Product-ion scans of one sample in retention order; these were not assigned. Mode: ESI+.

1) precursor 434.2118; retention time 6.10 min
310.1302 [9];
309.1258 [45];
291.1159 [19];
263.1199 [5];
249.1070 [5];
248.1260 [6];
247.1257 [13];
192.0681 [12];
166.0880 [28];
164.0718 [9];
148.0768 [18];
145.0488 [10];
144.0457 [100];
130.0670 [7]

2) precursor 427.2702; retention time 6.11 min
427.2699 [100];
355.2677 [36];
343.1667 [17];
314.1990 [21];
256.1065 [17];
224.0758 [59];
199.1491 [14];
192.1050 [18];
180.1018 [24];
178.0696 [29];
166.0847 [21];
155.1150 [15];
152.0543 [19];
120.0826 [18]

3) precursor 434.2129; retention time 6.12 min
311.1443 [10];
310.1290 [12];
309.1278 [49];
291.1165 [37];
247.1256 [20];
192.0675 [14];
180.1040 [8];
166.0889 [29];
164.0716 [18];
148.0775 [27];
146.0284 [10];
145.0482 [13];
144.0461 [100];
130.0667 [10]

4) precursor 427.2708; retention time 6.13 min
427.2715 [100];
425.2889 [8];
355.2659 [12];
343.1709 [9];
301.1570 [11];
225.0805 [9];
224.0776 [28];
195.1448 [8];
166.0887 [12];
159.1183 [8];
141.0666 [8];
132.0915 [10];
130.0895 [8];
120.0813 [19]

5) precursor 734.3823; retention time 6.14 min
591.3224 [36];
490.2342 [17];
488.2236 [12];
343.1678 [36];
322.1371 [10];
307.1338 [46];
304.1755 [20];
303.1737 [80];
299.1469 [12];
272.1308 [11];
192.1032 [10];
180.1034 [100];
156.0786 [12];
124.0754 [10]

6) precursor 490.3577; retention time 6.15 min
490.3565 [37];
472.3471 [15];
431.3382 [29];
430.3355 [100];
413.3268 [15];
412.3245 [35];
383.2993 [34];
273.2243 [48];
255.2130 [23];
166.0920 [8];
161.1351 [28];
161.0968 [10];
159.1190 [9];
121.0678 [9]

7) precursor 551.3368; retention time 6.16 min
551.3424 [83];
549.3807 [62];
549.3414 [30];
519.3831 [17];
518.3619 [19];
491.3195 [14];
449.3056 [14];
368.1981 [15];
343.1667 [31];
321.2408 [14];
261.1629 [17];
166.0869 [38];
142.0727 [15];
141.0676 [100]

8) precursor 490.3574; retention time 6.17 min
490.3573 [51];
472.3486 [16];
432.3424 [8];
431.3394 [34];
430.3361 [100];
413.3254 [11];
412.3257 [37];
384.3000 [11];
383.2982 [35];
274.2272 [13];
273.2235 [57];
255.2131 [23];
161.1348 [20];
121.0666 [8]

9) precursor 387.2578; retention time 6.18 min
371.2615 [86];
353.2519 [79];
343.1693 [100];
335.2415 [63];
245.1578 [42];
211.1523 [47];
197.1357 [47];
185.1329 [41];
173.1347 [40];
159.1181 [65];
147.1174 [42];
145.1009 [40];
131.0859 [48];
107.0874 [53]

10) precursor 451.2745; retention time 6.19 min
451.2737 [100];
404.2934 [18];
373.2321 [16];
343.1707 [22];
201.1625 [15];
180.1040 [15];
166.0872 [21];
159.1194 [15];
156.0786 [40];
141.0695 [39];
136.0755 [14];
133.1049 [20];
124.0764 [16];
110.0710 [28]

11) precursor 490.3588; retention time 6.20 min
490.3577 [44];
473.3495 [7];
472.3470 [13];
431.3391 [27];
430.3362 [100];
413.3267 [8];
412.3244 [33];
384.3011 [8];
383.2992 [28];
274.2271 [12];
273.2246 [53];
255.2134 [19];
161.1341 [19];
161.0975 [6]

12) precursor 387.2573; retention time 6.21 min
353.2471 [100];
344.1761 [34];
335.2410 [52];
259.1742 [35];
199.1506 [50];
173.1337 [43];
169.1025 [39];
166.0867 [53];
159.1189 [41];
145.1042 [57];
133.1037 [34];
121.1016 [37];
119.0875 [49];
105.0708 [45]

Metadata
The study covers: Homo sapiens, Rattus norvegicus
MS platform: maXis
Preparation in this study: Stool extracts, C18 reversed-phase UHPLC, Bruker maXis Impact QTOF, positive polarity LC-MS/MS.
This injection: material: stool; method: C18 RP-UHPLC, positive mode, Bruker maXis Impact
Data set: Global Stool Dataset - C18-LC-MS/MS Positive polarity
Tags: Stool
